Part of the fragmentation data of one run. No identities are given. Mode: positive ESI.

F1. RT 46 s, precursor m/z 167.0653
  102.9715 (33)
  113.9434 (81)
  120.0799 (67)
  121.0818 (75)
  130.9658 (64)
  149.9595 (100)

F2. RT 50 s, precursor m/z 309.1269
  113.1028 (28)
  115.0768 (32)
  158.0821 (33)
  165.0520 (52)
  178.0641 (31)
  182.0829 (100)
  202.0869 (27)
  212.0444 (32)
  222.9961 (31)
  224.9901 (32)
  227.0049 (29)
  252.1300 (31)
  253.8912 (37)
  262.9927 (37)
  288.9321 (37)
  288.9659 (17)
  293.1721 (21)
  294.0901 (27)

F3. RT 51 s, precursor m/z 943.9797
  221.8141 (18)
  429.9644 (68)
  469.9245 (38)
  653.8022 (53)
  681.9161 (71)
  716.5854 (74)
  719.3869 (56)
  751.3499 (79)
  762.1255 (100)
  770.3558 (50)
  773.0223 (32)
  940.6234 (32)

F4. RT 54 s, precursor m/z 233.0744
  102.0580 (100)
  117.0530 (68)
  125.0983 (87)
  152.9640 (48)
  171.0346 (71)
  187.1462 (90)
  188.1105 (71)
  203.9346 (65)
  205.0395 (68)
  215.2117 (94)
  216.9418 (71)
  217.1296 (90)

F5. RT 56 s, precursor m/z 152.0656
  87.9296 (18)
  93.0324 (18)
  105.0285 (16)
  124.9356 (25)
  125.0046 (22)
  134.0119 (19)
  134.9888 (18)
  152.0683 (100)

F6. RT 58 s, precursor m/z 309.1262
  117.0916 (87)
  185.0731 (67)
  201.0805 (49)
  236.0590 (72)
  237.0637 (36)
  246.0610 (77)
  251.0814 (62)
  256.0824 (87)
  282.8914 (64)
  283.0019 (51)
  293.1314 (56)
  307.1030 (100)
  307.1274 (74)
  307.1763 (67)

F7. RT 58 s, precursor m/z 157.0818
  140.9581 (14)
  157.0827 (100)

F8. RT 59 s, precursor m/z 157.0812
  110.0737 (23)
  112.0506 (28)
  138.9556 (32)
  138.9908 (15)
  139.0730 (22)
  157.0851 (100)

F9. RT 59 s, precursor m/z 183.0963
  95.0854 (22)
  97.9703 (17)
  100.1117 (22)
  102.0941 (25)
  113.9623 (23)
  117.9379 (18)
  119.0847 (16)
  123.0441 (24)
  133.9542 (30)
  135.0721 (26)
  139.0237 (30)
  141.9562 (35)
  143.9936 (24)
  147.9539 (13)
  150.9606 (24)
  155.1142 (18)
  159.9669 (56)
  160.9875 (20)
  165.0915 (19)
  165.9883 (16)
  177.9816 (38)
  181.0342 (22)
  183.0977 (100)

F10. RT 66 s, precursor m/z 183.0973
  93.0670 (23)
  97.0294 (16)
  111.0327 (16)
  113.9633 (17)
  114.9658 (20)
  123.0794 (21)
  125.0592 (20)
  125.9639 (19)
  131.9732 (22)
  132.9650 (19)
  135.9740 (19)
  137.0956 (22)
  138.0837 (13)
  139.0378 (19)
  141.9565 (16)
  142.9608 (13)
  146.1067 (24)
  151.0659 (24)
  159.9684 (100)
  160.0388 (30)
  165.0941 (16)
  166.0730 (16)
  166.9838 (13)
  167.1089 (21)
  179.0675 (17)

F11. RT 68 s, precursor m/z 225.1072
  85.1030 (14)
  89.9333 (15)
  127.0725 (18)
  135.0789 (15)
  143.1106 (16)
  149.0969 (18)
  157.1220 (16)
  159.9591 (18)
  165.0069 (23)
  165.9573 (12)
  177.9790 (17)
  182.9846 (10)
  184.9778 (12)
  207.0658 (15)
  207.1088 (20)
  221.0258 (12)
  225.1078 (100)

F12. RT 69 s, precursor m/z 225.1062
  93.0805 (22)
  121.1013 (12)
  132.0046 (10)
  141.9601 (20)
  161.9846 (18)
  167.0703 (28)
  181.1040 (4)
  206.0529 (5)
  206.0787 (11)
  207.0919 (16)
  225.1068 (100)

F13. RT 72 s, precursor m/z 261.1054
  159.0955 (26)
  199.9977 (29)
  200.1216 (25)
  207.1406 (24)
  224.9037 (28)
  250.9742 (21)
  261.1085 (100)

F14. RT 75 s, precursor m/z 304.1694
  102.0922 (22)
  113.0592 (100)
  123.1194 (19)
  132.1031 (16)
  151.1004 (16)
  205.0966 (14)
  215.0541 (15)
  217.0856 (23)
  243.0313 (16)
  263.9081 (19)
  265.1098 (16)
  275.0786 (22)
  275.1611 (15)
  285.0531 (20)
  287.0706 (23)
  287.1921 (13)
  302.1574 (33)
  302.1990 (21)

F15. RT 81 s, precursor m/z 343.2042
  127.0727 (12)
  157.0899 (11)
  163.0753 (8)
  165.0865 (6)
  182.9499 (5)
  183.0711 (10)
  183.0994 (100)
  183.1573 (11)
  184.0985 (8)
  186.0335 (4)
  190.7788 (6)
  225.1069 (11)
  257.0683 (6)
  297.1722 (9)
  300.9122 (5)
  305.1450 (6)
  307.2184 (9)
  311.0911 (8)
  325.9538 (8)
  326.0796 (9)
  326.2163 (10)

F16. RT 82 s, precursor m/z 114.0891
  95.0525 (10)
  114.0917 (100)

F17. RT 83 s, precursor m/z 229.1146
  84.0372 (18)
  102.0458 (15)
  115.0940 (23)
  118.0882 (19)
  151.0708 (19)
  155.1217 (11)
  169.0841 (18)
  183.1120 (100)
  184.0802 (21)
  184.1115 (24)
  203.0480 (21)
  209.8898 (18)
  210.1091 (8)
  211.0936 (27)
  219.0882 (15)
  225.1248 (17)
  229.1147 (37)

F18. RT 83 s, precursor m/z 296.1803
  90.9752 (11)
  97.1001 (5)
  125.0915 (7)
  136.0740 (11)
  154.0866 (11)
  171.0761 (8)
  183.0714 (18)
  183.0981 (100)
  184.0802 (10)
  184.1014 (10)
  201.1004 (10)
  232.0315 (12)
  249.0660 (7)
  266.8893 (11)
  271.0437 (13)
  277.2293 (6)

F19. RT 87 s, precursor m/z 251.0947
  85.0663 (68)
  106.0392 (61)
  125.0982 (64)
  136.0739 (45)
  137.0746 (66)
  139.0401 (70)
  143.1037 (68)
  145.9767 (48)
  205.0821 (39)
  214.9108 (45)
  217.0736 (68)
  223.1064 (48)
  228.9597 (66)
  232.9242 (64)
  234.9506 (100)
  243.0341 (68)

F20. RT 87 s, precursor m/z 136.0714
  99.9863 (24)
  136.0735 (100)

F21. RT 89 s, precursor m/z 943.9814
  183.0981 (51)
  241.1379 (97)
  706.8960 (57)
  715.1747 (84)
  728.2715 (100)
  743.6904 (46)
  777.1819 (54)
  792.9561 (35)
  795.0885 (27)
  813.1025 (51)
  834.3987 (57)

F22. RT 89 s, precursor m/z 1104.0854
  140.0188 (2)
  181.0746 (9)
  182.0943 (8)
  183.0988 (100)
  183.1466 (13)
  184.0749 (4)
  184.1008 (19)
  186.1130 (13)
  560.8547 (8)
  796.3525 (10)
  926.8965 (10)
  943.9262 (8)
  943.9820 (8)
  944.9850 (14)
  946.0444 (6)
  962.0125 (8)
  969.8233 (5)
  1072.6532 (13)

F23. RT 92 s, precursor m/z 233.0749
  98.9713 (59)
  101.0605 (55)
  105.0327 (43)
  201.9231 (24)
  214.9254 (63)
  215.1269 (37)
  217.0737 (49)
  217.1441 (100)
  227.9755 (41)

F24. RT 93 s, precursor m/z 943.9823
  306.9465 (21)
  562.0772 (4)
  583.9284 (14)
  600.7758 (18)
  619.1851 (27)
  654.0126 (12)
  888.7850 (9)
  943.9904 (100)

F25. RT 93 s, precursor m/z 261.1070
  86.0952 (15)
  113.0598 (15)
  130.0466 (14)
  132.1021 (17)
  133.1007 (11)
  159.0856 (7)
  169.9867 (21)
  182.1240 (18)
  184.0831 (5)
  198.1182 (25)
  204.0854 (13)
  207.1380 (14)
  217.0886 (7)
  219.0943 (17)
  221.1152 (10)
  235.1088 (10)
  244.1149 (30)
  245.0705 (14)
  248.0146 (12)
  261.1099 (100)

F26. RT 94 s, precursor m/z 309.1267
  80.0226 (6)
  214.0622 (3)
  237.1100 (4)
  244.0910 (9)
  248.9028 (4)
  251.1291 (6)
  265.9339 (3)
  274.0983 (14)
  283.0425 (8)
  290.1119 (3)
  290.9130 (6)
  301.1750 (5)
  309.1298 (100)

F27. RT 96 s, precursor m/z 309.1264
  106.0352 (11)
  175.1400 (8)
  177.9820 (6)
  223.1036 (7)
  223.1422 (9)
  233.0672 (12)
  237.1406 (12)
  243.0652 (9)
  245.0470 (6)
  258.9044 (9)
  268.0587 (6)
  271.1783 (10)
  274.1675 (6)
  293.1658 (7)
  307.1068 (7)
  307.1487 (9)
  309.1304 (100)

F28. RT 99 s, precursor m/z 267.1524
  209.0885 (15)
  233.2192 (18)
  236.9780 (23)
  249.1368 (26)
  255.0003 (25)
  265.1113 (20)
  267.1558 (100)

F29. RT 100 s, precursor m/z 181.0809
  97.9693 (15)
  100.9343 (17)
  125.0581 (11)
  134.1203 (6)
  139.0519 (10)
  139.8349 (9)
  141.9601 (12)
  142.0455 (10)
  142.0930 (14)
  146.0441 (17)
  149.0582 (18)
  149.9835 (10)
  155.9736 (9)
  157.9730 (10)
  159.9692 (61)
  165.0915 (11)
  174.9924 (11)
  175.9896 (17)
  177.9813 (8)
  179.0062 (13)
  181.0834 (100)

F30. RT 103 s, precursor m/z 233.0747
  95.0873 (100)
  135.0975 (63)
  151.0658 (63)
  165.9036 (61)
  171.0994 (76)
  173.9086 (63)
  213.8929 (66)
  215.0215 (59)

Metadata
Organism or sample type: Homo sapiens
Acquired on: maXis
Preparation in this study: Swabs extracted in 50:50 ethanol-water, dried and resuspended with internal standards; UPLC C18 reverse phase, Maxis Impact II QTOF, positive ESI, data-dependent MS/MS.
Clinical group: healthy
Material: skin swab, lower back
Time: Week 4
Method: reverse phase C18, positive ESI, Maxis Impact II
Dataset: Lululemon clothes study
